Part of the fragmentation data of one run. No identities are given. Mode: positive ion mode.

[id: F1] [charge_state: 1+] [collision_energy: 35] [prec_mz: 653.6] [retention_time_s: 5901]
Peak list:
(635.3;1000)
(593.2;449)
(594.2;231)
(403.4;203)
(383.2;199)
(265.2;102)
(389.4;82)
(401.2;82)
(387.3;76)
(415.1;72)
//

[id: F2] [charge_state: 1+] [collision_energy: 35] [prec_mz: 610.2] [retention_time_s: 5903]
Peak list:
(356.0;1000)
(355.0;817)
(266.9;249)
(268.0;145)
(281.0;100)
(593.2;60)
(282.1;60)
(371.9;58)
(221.0;50)
(222.1;43)
//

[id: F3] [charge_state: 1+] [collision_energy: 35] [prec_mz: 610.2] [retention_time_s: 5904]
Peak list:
(357.1;1000)
(355.0;688)
(356.1;558)
(267.0;157)
(269.0;155)
(281.0;104)
(268.1;95)
(593.6;76)
(283.0;70)
(221.0;68)
//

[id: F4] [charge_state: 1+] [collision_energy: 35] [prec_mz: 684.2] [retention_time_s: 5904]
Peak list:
(429.1;1000)
(341.1;474)
(355.1;168)
(325.1;75)
(358.6;61)
(281.1;53)
(665.2;35)
(266.9;34)
//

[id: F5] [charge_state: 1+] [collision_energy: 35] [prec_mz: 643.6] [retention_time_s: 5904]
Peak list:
(335.4;1000)
(336.4;263)
(625.1;90)
(576.5;43)
(597.6;43)
(540.4;43)
(585.5;41)
(337.4;36)
(569.1;35)
(607.3;33)
//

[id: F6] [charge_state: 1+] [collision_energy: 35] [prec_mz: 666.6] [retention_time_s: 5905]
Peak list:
(649.3;1000)
(429.1;415)
(495.4;233)
(631.3;230)
(650.1;220)
(397.4;216)
(622.2;182)
(626.6;170)
(622.8;164)
(389.4;164)
//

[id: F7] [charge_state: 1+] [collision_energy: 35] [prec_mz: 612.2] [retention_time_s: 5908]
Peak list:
(357.1;1000)
(355.1;622)
(356.0;367)
(267.0;194)
(269.1;144)
(268.0;97)
(283.1;89)
(281.1;69)
(282.2;65)
(221.0;64)
//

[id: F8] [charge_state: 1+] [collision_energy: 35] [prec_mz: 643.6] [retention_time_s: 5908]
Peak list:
(335.4;1000)
(336.3;610)
(625.3;125)
(643.5;73)
(308.4;68)
(597.5;54)
(355.9;51)
(567.4;49)
(351.3;48)
(599.5;43)
//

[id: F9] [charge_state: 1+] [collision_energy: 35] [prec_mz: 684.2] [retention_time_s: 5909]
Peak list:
(429.0;1000)
(341.1;532)
(355.1;187)
(325.0;85)
(444.9;45)
(358.6;42)
(221.1;37)
(266.9;34)
(281.1;33)
//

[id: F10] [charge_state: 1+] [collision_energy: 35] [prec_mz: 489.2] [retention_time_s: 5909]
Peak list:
(401.1;1000)
(383.0;859)
(369.3;801)
(293.1;614)
(229.1;561)
(471.5;352)
(263.0;179)
(191.2;165)
(207.2;159)
(365.3;155)
//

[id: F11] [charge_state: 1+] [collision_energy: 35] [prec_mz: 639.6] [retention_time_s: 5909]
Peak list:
(621.4;1000)
(389.2;890)
(407.0;351)
(611.2;191)
(387.3;165)
(369.2;135)
(371.4;133)
(406.1;133)
(333.4;85)
(359.2;83)
//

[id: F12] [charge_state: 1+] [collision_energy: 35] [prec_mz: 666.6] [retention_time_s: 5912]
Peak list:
(599.3;1000)
(648.6;916)
(412.9;878)
(254.9;698)
(553.6;675)
(581.3;657)
(552.4;608)
(588.6;538)
(617.6;490)
(431.0;417)
//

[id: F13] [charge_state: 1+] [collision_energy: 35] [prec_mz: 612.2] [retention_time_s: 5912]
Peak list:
(357.0;1000)
(355.0;553)
(356.1;381)
(267.0;175)
(269.0;122)
(281.0;102)
(283.1;92)
(268.1;73)
(221.1;49)
(282.0;40)
//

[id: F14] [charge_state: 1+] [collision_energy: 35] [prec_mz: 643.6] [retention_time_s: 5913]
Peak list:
(335.4;1000)
(336.5;209)
(625.4;119)
(308.4;55)
(370.9;46)
(337.5;41)
(517.7;37)
(356.2;35)
(585.7;33)
(597.2;32)
//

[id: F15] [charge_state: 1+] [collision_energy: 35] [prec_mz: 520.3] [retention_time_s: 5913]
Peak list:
(489.2;1000)
(296.4;160)
(270.4;144)
(369.1;137)
(268.4;100)
(293.1;85)
(502.5;79)
(383.2;52)
(183.9;51)
(249.1;41)
//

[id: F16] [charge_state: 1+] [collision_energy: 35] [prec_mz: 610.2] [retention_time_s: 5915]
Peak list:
(355.0;1000)
(267.0;176)
(281.0;103)
(221.0;60)
(371.0;51)
(591.3;31)
//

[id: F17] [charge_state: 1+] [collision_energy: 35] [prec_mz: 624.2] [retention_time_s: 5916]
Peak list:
(564.3;1000)
(606.2;854)
(563.2;529)
(605.3;490)
(355.1;193)
(547.4;173)
(607.3;126)
(565.2;110)
(275.3;99)
(546.3;75)
//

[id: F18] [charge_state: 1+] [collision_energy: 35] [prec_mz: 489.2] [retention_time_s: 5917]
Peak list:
(401.0;1000)
(383.1;626)
(369.1;333)
(471.4;310)
(293.1;276)
(247.0;173)
(229.1;173)
(185.1;154)
(209.0;111)
(441.5;95)
//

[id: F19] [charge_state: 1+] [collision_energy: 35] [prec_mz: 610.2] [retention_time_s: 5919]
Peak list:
(355.0;1000)
(267.0;191)
(281.0;96)
(221.1;46)
(370.9;45)
(576.8;31)
//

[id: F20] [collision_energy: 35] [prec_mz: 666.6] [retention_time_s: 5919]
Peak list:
(648.4;1000)
(606.3;436)
(634.6;418)
(649.3;413)
(610.4;329)
(553.4;252)
(613.0;245)
(621.4;237)
(617.3;226)
(630.8;222)
//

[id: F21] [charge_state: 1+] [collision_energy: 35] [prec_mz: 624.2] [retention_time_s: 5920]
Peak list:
(605.3;1000)
(564.3;944)
(563.3;887)
(606.3;839)
(547.2;221)
(546.3;161)
(355.1;152)
(593.2;104)
(550.5;96)
(275.3;89)
//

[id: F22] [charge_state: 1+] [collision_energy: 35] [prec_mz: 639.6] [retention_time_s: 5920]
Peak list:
(389.2;1000)
(621.5;759)
(611.5;571)
(406.7;247)
(218.9;172)
(371.3;156)
(622.4;129)
(333.4;115)
(387.0;110)
(249.3;97)
//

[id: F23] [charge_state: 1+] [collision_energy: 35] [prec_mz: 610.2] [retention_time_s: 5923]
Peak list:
(355.0;1000)
(267.0;211)
(281.0;94)
(371.0;49)
(221.1;45)
(576.9;32)
//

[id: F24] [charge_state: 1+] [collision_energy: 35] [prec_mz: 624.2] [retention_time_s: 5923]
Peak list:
(564.3;1000)
(563.3;950)
(605.3;938)
(606.3;739)
(547.4;238)
(546.2;208)
(565.3;153)
(355.0;146)
(548.4;138)
(607.4;85)
//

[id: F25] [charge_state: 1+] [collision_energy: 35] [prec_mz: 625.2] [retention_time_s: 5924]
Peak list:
(607.4;1000)
(565.3;861)
(606.3;813)
(373.1;501)
(564.3;420)
(355.9;309)
(548.0;222)
(593.3;184)
(535.5;177)
(557.3;170)
//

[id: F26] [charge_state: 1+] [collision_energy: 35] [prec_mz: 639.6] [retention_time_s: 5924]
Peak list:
(621.5;1000)
(389.4;746)
(371.3;353)
(387.1;310)
(406.7;290)
(611.5;247)
(369.2;243)
(388.8;198)
(563.1;114)
(581.4;99)
//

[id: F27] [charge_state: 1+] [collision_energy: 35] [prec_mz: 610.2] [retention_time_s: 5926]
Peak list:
(356.0;1000)
(355.1;845)
(267.0;249)
(268.0;151)
(281.0;117)
(282.0;75)
(593.4;70)
(221.0;61)
(577.8;53)
(372.0;43)
//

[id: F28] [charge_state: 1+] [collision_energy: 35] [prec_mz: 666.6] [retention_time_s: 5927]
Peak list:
(649.4;1000)
(631.5;337)
(428.9;260)
(650.2;236)
(579.2;233)
(389.4;204)
(621.3;183)
(593.2;182)
(567.4;178)
(600.5;148)
//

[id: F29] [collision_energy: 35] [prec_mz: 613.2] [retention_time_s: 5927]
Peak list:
(358.0;1000)
(357.0;906)
(356.0;791)
(355.0;375)
(268.0;253)
(269.0;241)
(267.1;177)
(595.6;145)
(284.2;137)
(305.4;122)
//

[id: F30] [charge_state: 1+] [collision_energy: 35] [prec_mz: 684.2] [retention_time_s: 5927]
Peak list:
(430.1;1000)
(429.0;713)
(341.0;517)
(342.0;324)
(356.0;188)
(354.9;156)
(250.9;87)
(267.0;65)
(625.5;61)
(666.4;58)
//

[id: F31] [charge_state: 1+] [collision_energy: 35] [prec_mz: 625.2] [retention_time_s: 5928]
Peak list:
(606.3;1000)
(607.2;802)
(564.2;595)
(373.2;511)
(391.0;354)
(575.2;314)
(565.5;305)
(355.7;279)
(547.4;209)
(593.0;173)
//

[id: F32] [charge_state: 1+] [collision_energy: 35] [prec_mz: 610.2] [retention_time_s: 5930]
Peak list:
(356.1;1000)
(355.0;836)
(266.9;182)
(268.0;147)
(281.1;90)
(282.1;85)
(221.1;52)
(578.0;48)
(222.1;46)
(371.9;44)
//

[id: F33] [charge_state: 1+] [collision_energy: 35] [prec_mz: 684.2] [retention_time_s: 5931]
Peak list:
(429.1;1000)
(341.1;640)
(355.1;239)
(325.1;55)
(267.1;49)
(358.5;48)
(281.0;37)
(221.0;30)
//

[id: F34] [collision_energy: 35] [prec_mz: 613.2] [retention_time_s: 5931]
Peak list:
(357.0;1000)
(358.1;898)
(356.0;654)
(355.0;322)
(269.0;228)
(266.9;156)
(595.5;136)
(267.9;120)
(563.3;113)
(579.6;96)
//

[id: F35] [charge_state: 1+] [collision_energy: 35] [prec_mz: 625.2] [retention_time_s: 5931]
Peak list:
(607.3;1000)
(606.3;794)
(373.3;612)
(564.4;570)
(565.3;551)
(356.1;292)
(391.0;285)
(563.2;284)
(547.2;250)
(575.0;215)
//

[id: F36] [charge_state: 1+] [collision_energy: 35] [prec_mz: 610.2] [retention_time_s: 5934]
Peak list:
(356.1;1000)
(355.0;821)
(266.9;217)
(268.1;167)
(281.0;95)
(282.1;76)
(221.0;58)
(372.1;51)
(371.0;50)
(222.1;41)
//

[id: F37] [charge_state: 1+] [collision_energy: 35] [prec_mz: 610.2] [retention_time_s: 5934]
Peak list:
(357.1;1000)
(355.1;581)
(356.0;384)
(267.0;169)
(269.0;148)
(281.0;91)
(283.2;79)
(267.9;66)
(221.0;59)
(373.0;56)
//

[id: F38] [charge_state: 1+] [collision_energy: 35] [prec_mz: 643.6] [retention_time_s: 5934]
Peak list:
(335.4;1000)
(336.4;576)
(625.3;279)
(309.2;78)
(607.2;65)
(372.0;64)
(337.2;46)
(529.8;43)
(371.2;42)
(597.2;38)
//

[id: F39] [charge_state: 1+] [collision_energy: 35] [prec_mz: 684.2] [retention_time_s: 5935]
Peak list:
(429.0;1000)
(340.9;428)
(355.1;154)
(358.6;62)
(325.0;57)
(445.0;38)
(267.1;36)
(625.5;36)
(221.1;34)
//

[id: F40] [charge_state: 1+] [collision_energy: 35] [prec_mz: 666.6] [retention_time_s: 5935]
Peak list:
(649.6;1000)
(495.4;718)
(547.3;400)
(636.1;339)
(648.6;331)
(428.9;318)
(292.9;305)
(387.0;280)
(481.3;266)
(487.2;245)
//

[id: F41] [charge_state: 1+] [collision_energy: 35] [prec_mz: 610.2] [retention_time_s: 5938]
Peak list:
(357.0;1000)
(355.0;636)
(356.1;537)
(267.0;164)
(269.0;161)
(267.9;96)
(281.0;92)
(283.1;78)
(221.0;67)
(372.9;59)
//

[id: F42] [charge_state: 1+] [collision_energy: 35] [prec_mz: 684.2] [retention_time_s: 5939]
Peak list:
(428.9;1000)
(341.1;523)
(355.1;155)
(325.1;68)
(266.9;41)
(221.1;36)
(281.1;34)
//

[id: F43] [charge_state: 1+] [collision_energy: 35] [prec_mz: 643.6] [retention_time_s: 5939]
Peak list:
(335.4;1000)
(336.5;397)
(625.4;302)
(308.4;118)
(337.4;51)
(483.6;49)
(334.3;48)
(597.8;45)
(485.4;41)
(590.3;39)
//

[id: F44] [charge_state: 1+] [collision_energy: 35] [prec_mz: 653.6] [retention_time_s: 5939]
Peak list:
(635.6;1000)
(383.2;717)
(200.9;292)
(403.2;270)
(401.4;209)
(214.9;185)
(599.5;172)
(323.3;162)
(389.2;160)
(355.2;151)
//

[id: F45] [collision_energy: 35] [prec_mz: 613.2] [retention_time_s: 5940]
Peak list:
(357.1;1000)
(358.0;888)
(356.0;708)
(355.0;316)
(266.9;181)
(305.4;178)
(269.0;162)
(268.1;113)
(282.1;93)
(270.0;89)
//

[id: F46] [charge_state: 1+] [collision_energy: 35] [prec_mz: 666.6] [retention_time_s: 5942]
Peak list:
(610.0;1000)
(648.1;803)
(617.2;636)
(649.0;458)
(413.3;381)
(527.4;352)
(562.5;312)
(534.7;300)
(311.2;280)
(635.5;250)
//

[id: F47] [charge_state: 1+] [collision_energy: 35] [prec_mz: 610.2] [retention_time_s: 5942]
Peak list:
(357.1;1000)
(355.1;626)
(356.0;455)
(266.9;172)
(269.1;169)
(268.1;124)
(281.1;96)
(372.9;65)
(221.1;53)
(283.1;50)
//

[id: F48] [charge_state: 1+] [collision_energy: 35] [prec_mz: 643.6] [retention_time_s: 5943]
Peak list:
(335.3;1000)
(336.4;775)
(597.3;141)
(576.4;109)
(625.9;105)
(309.4;77)
(337.5;68)
(308.3;67)
(594.0;61)
(311.3;58)
//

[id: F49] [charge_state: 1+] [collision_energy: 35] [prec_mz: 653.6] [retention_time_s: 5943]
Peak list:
(635.5;1000)
(383.3;456)
(401.2;337)
(200.9;217)
(299.4;176)
(636.6;130)
(371.4;130)
(313.4;119)
(510.0;108)
(385.3;107)
//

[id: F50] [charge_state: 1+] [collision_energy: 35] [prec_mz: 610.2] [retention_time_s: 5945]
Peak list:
(355.0;1000)
(267.1;191)
(281.0;101)
(370.9;48)
(221.0;47)
(576.8;30)
//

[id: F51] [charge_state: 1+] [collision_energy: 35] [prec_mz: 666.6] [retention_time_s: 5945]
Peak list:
(649.3;1000)
(648.5;836)
(635.1;586)
(510.2;447)
(355.1;427)
(610.3;356)
(650.3;307)
(445.4;304)
(556.8;275)
(619.1;270)
//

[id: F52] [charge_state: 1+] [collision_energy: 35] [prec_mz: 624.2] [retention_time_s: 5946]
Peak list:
(606.3;1000)
(355.1;962)
(605.3;928)
(564.3;727)
(563.3;631)
(267.1;345)
(371.1;255)
(607.4;220)
(591.3;210)
(284.8;206)
//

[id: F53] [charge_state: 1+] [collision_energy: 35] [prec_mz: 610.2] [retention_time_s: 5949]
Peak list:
(355.0;1000)
(267.0;178)
(281.0;98)
(221.0;53)
(370.9;45)
//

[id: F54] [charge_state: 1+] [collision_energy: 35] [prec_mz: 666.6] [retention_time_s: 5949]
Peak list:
(648.5;1000)
(610.4;962)
(630.4;650)
(649.4;548)
(554.5;390)
(228.2;357)
(617.3;356)
(642.3;301)
(657.4;297)
(399.2;289)
//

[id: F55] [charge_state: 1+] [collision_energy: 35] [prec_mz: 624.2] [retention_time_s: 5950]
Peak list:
(605.4;1000)
(355.1;555)
(606.3;432)
(563.5;274)
(567.4;237)
(565.4;192)
(564.4;189)
(575.4;177)
(267.0;167)
(593.2;166)
//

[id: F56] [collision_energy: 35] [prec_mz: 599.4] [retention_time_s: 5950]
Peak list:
(581.3;1000)
(431.4;274)
(377.3;271)
(365.4;181)
(299.2;137)
(459.3;132)
(541.5;122)
(209.2;116)
(313.6;115)
(311.2;109)
//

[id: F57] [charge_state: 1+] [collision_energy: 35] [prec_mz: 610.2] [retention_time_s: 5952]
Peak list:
(355.0;1000)
(267.0;198)
(281.0;95)
(221.1;64)
(370.9;49)
(576.9;33)
//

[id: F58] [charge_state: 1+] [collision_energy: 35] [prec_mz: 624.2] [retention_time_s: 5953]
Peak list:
(606.5;1000)
(355.0;896)
(605.5;668)
(267.1;389)
(587.4;257)
(369.3;243)
(607.1;198)
(340.8;195)
(423.2;194)
(575.3;192)
//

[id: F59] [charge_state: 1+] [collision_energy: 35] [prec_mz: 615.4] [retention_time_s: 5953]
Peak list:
(597.3;1000)
(307.3;273)
(598.4;183)
(358.0;174)
(360.1;152)
(359.1;126)
(579.4;110)
(333.4;101)
(557.6;75)
(415.1;74)
//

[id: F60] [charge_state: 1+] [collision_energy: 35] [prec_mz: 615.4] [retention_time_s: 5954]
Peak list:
(598.4;1000)
(335.5;524)
(308.5;427)
(309.4;379)
(599.2;189)
(307.4;154)
(558.3;144)
(357.1;105)
(359.2;93)
(580.5;87)
//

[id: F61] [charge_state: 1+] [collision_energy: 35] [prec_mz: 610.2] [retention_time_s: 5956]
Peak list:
(356.0;1000)
(355.0;743)
(266.9;206)
(268.0;128)
(281.0;100)
(282.0;85)
(372.0;63)
(221.0;59)
(222.1;46)
(371.0;41)
//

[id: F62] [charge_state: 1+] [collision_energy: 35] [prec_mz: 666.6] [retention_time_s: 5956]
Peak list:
(649.4;1000)
(428.8;188)
(650.1;175)
(658.8;168)
(358.8;166)
(618.3;155)
(631.2;150)
(361.1;133)
(227.3;129)
(593.5;125)
//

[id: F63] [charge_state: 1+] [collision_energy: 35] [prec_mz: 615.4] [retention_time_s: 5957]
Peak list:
(598.4;1000)
(309.4;281)
(335.4;259)
(430.4;146)
(473.2;145)
(308.4;110)
(307.4;105)
(357.0;104)
(476.2;101)
(599.4;101)
//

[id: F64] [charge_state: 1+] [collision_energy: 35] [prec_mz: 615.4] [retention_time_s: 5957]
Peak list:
(597.3;1000)
(307.2;302)
(358.0;204)
(598.3;181)
(333.4;154)
(429.2;148)
(356.0;124)
(357.0;107)
(579.5;100)
(584.2;95)
//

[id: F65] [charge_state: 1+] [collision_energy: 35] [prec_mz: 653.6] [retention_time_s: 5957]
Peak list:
(635.5;1000)
(383.3;891)
(401.2;408)
(389.4;256)
(387.3;236)
(369.1;191)
(201.1;156)
(636.4;130)
(471.4;129)
(583.1;129)
//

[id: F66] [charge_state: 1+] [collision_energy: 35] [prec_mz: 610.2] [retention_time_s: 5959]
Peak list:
(356.1;1000)
(355.0;711)
(267.0;226)
(268.1;136)
(281.1;97)
(282.0;66)
(221.0;57)
(593.4;39)
(372.0;30)
//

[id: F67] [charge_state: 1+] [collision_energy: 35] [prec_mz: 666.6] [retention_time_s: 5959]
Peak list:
(649.4;1000)
(429.1;228)
(261.2;217)
(604.2;207)
(356.9;139)
(623.4;138)
(279.3;131)
(648.4;129)
(573.1;122)
(295.3;115)
//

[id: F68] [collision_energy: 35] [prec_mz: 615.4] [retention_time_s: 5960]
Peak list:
(597.4;1000)
(358.0;281)
(307.4;247)
(333.3;193)
(598.2;180)
(557.3;164)
(356.9;142)
(429.4;140)
(360.1;110)
(308.3;100)
//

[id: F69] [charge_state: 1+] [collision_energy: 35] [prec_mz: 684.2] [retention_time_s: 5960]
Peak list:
(429.0;1000)
(340.9;665)
(355.1;252)
(665.3;75)
(325.2;67)
(358.5;65)
(444.8;62)
(281.2;49)
(267.1;42)
(666.2;36)
//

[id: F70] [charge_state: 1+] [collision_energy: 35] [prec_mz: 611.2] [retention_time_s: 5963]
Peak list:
(356.1;1000)
(355.0;866)
(267.0;192)
(268.1;157)
(281.1;112)
(282.0;84)
(221.0;55)
(371.9;44)
(578.0;44)
(593.6;43)
//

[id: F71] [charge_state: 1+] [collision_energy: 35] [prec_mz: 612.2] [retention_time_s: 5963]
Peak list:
(357.0;1000)
(355.0;759)
(356.0;490)
(269.0;182)
(267.0;174)
(281.1;112)
(283.1;73)
(268.0;72)
(221.0;57)
(372.9;53)
//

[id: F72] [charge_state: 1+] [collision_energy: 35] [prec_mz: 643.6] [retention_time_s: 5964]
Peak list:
(335.4;1000)
(336.4;535)
(625.4;228)
(607.2;88)
(337.5;69)
(411.0;68)
(308.2;63)
(389.3;53)
(262.6;48)
(583.2;46)
//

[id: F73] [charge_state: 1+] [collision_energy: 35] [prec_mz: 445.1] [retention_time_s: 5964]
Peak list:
(429.0;1000)
(341.0;295)
(426.3;89)
(427.3;83)
(191.9;67)
(417.5;41)
(191.0;37)
(279.4;37)
(384.2;36)
(316.0;34)
//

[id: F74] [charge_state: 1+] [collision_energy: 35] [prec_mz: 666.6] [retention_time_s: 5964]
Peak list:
(649.4;1000)
(625.5;305)
(429.1;206)
(593.1;181)
(417.3;167)
(435.3;165)
(479.5;150)
(194.3;146)
(338.5;126)
(631.7;126)
//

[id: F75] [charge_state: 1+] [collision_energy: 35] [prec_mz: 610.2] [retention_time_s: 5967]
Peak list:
(357.0;1000)
(355.0;653)
(356.0;489)
(269.0;184)
(266.9;160)
(268.1;84)
(281.0;82)
(283.1;63)
(373.0;57)
(221.0;51)
//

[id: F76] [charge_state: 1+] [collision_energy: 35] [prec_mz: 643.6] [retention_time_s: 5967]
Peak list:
(335.4;1000)
(336.4;237)
(625.5;201)
(643.5;72)
(572.6;60)
(624.8;49)
(613.6;43)
(337.3;40)
(565.2;40)
(269.3;39)
//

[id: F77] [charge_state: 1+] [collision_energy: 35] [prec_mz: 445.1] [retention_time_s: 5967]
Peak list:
(429.0;1000)
(427.2;250)
(399.4;111)
(190.9;85)
(426.5;75)
(192.2;68)
(341.1;59)
(281.2;52)
(381.9;50)
(409.5;44)
//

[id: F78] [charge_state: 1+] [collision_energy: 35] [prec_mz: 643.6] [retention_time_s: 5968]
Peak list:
(336.4;1000)
(335.4;613)
(627.2;336)
(337.7;330)
(626.2;283)
(595.1;159)
(603.2;112)
(643.9;104)
(535.3;102)
(221.4;100)
//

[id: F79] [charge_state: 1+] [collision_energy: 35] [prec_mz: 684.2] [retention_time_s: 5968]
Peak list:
(429.0;1000)
(341.1;591)
(355.1;159)
(325.1;65)
(358.8;50)
(280.9;45)
(266.9;44)
(358.1;32)
//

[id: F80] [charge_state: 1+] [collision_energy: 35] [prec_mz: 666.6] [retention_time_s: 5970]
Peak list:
(648.4;1000)
(617.4;280)
(293.9;202)
(521.9;200)
(649.5;188)
(631.4;165)
(263.8;163)
(239.1;156)
(606.4;147)
(595.9;139)
//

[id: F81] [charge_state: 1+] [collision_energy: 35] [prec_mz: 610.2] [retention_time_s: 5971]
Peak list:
(357.1;1000)
(355.0;742)
(356.0;528)
(269.0;183)
(267.0;180)
(268.0;135)
(281.1;132)
(283.1;84)
(578.9;67)
(221.1;48)
//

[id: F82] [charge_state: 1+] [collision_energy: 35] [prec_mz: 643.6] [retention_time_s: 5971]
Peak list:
(335.4;1000)
(336.4;298)
(625.3;71)
(643.2;62)
(337.2;54)
(611.6;51)
(594.4;39)
(565.0;34)
(309.2;33)
(489.1;32)
//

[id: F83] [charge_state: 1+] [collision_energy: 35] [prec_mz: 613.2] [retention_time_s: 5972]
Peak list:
(358.1;1000)
(357.0;855)
(356.0;721)
(355.0;356)
(267.0;179)
(305.4;165)
(269.0;137)
(270.0;112)
(267.9;96)
(595.4;85)
//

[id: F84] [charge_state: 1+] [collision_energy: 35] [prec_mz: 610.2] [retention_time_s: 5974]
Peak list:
(355.0;1000)
(266.9;208)
(281.1;97)
(221.0;54)
(370.9;47)
//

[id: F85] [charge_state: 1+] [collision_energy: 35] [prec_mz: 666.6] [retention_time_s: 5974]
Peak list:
(648.6;1000)
(631.1;791)
(357.1;768)
(617.5;444)
(564.9;368)
(356.4;357)
(468.1;306)
(634.8;268)
(616.3;245)
(358.2;233)
//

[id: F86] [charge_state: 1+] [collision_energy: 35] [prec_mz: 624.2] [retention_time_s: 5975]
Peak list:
(355.1;1000)
(605.3;474)
(606.4;260)
(266.8;208)
(549.5;199)
(564.3;194)
(593.3;191)
(578.4;175)
(347.4;150)
(595.3;147)
//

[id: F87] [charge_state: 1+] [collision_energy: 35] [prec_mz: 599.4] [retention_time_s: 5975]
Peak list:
(581.3;1000)
(563.4;175)
(327.1;173)
(541.3;159)
(417.4;156)
(550.2;138)
(413.4;129)
(431.4;126)
(297.3;122)
(233.0;103)
//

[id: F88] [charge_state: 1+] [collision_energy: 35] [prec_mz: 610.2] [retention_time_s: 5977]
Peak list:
(355.0;1000)
(267.0;192)
(281.0;93)
(371.0;46)
(221.0;45)
//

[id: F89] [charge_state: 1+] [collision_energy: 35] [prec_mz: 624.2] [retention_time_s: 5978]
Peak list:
(355.0;1000)
(605.5;510)
(606.5;507)
(267.1;422)
(600.6;261)
(578.0;244)
(564.7;217)
(575.1;176)
(488.9;168)
(609.7;147)
//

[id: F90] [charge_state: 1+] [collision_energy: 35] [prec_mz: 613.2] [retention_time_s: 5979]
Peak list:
(357.1;1000)
(358.0;846)
(356.0;716)
(355.0;420)
(283.1;146)
(268.9;145)
(267.9;144)
(305.3;138)
(266.9;136)
(270.0;87)
//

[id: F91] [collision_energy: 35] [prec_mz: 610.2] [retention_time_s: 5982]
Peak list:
(355.0;1000)
(267.0;193)
(281.0;98)
(221.1;53)
(370.9;47)
//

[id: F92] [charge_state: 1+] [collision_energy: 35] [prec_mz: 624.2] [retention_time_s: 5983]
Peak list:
(355.1;1000)
(605.3;591)
(606.3;561)
(564.4;333)
(563.2;203)
(267.0;196)
(593.4;164)
(371.0;141)
(565.3;114)
(588.1;113)
//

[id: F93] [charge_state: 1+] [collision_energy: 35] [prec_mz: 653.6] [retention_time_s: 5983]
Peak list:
(635.4;1000)
(383.3;724)
(355.3;171)
(439.5;121)
(215.1;107)
(431.2;107)
(232.8;103)
(243.1;103)
(271.2;102)
(371.2;102)
//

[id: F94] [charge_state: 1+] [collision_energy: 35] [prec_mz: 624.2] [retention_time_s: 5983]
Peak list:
(373.3;1000)
(606.6;555)
(356.1;463)
(281.3;350)
(390.8;345)
(607.4;339)
(355.3;289)
(583.2;286)
(575.2;283)
(579.5;266)
//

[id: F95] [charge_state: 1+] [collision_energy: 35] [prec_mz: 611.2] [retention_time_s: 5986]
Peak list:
(356.0;1000)
(355.0;944)
(267.0;258)
(268.0;143)
(281.0;100)
(221.1;79)
(282.1;73)
(370.9;52)
(371.9;41)
(577.9;39)
//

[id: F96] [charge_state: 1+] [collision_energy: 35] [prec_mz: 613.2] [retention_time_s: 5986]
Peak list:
(357.1;1000)
(358.1;960)
(356.1;669)
(355.1;428)
(269.0;184)
(267.9;140)
(267.0;122)
(270.0;106)
(305.3;102)
(281.1;84)
//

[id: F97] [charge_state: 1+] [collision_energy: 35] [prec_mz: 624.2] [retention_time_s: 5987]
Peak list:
(373.3;1000)
(606.9;660)
(390.9;317)
(551.2;253)
(607.9;245)
(435.1;231)
(355.9;223)
(565.6;223)
(589.1;216)
(575.6;197)
//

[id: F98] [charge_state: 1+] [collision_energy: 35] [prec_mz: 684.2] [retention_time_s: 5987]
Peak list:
(429.1;1000)
(341.0;531)
(355.1;156)
(325.1;60)
(358.9;37)
(280.9;37)
(665.7;33)
(625.5;31)
(251.0;31)
//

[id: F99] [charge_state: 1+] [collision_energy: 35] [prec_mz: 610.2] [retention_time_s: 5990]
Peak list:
(355.1;1000)
(356.1;774)
(266.9;209)
(268.0;137)
(281.0;96)
(282.1;75)
(221.0;68)
(371.9;44)
(370.9;40)
(222.1;32)
//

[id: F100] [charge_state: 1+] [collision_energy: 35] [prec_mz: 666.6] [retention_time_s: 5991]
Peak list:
(649.4;1000)
(429.3;219)
(569.4;213)
(617.9;166)
(322.0;158)
(609.4;143)
(596.4;125)
(549.1;119)
(571.7;107)
(551.1;105)
//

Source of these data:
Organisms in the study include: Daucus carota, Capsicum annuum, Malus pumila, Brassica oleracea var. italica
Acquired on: LTQ-FT (Thermo Fisher Scientific)
Sample: tissue: fruit; organism: Cucurbita maxima; isolate: KDRI2022_SE62_KP014
Dataset: LC-MS analysis of 15 vegetables and fruits
Accession: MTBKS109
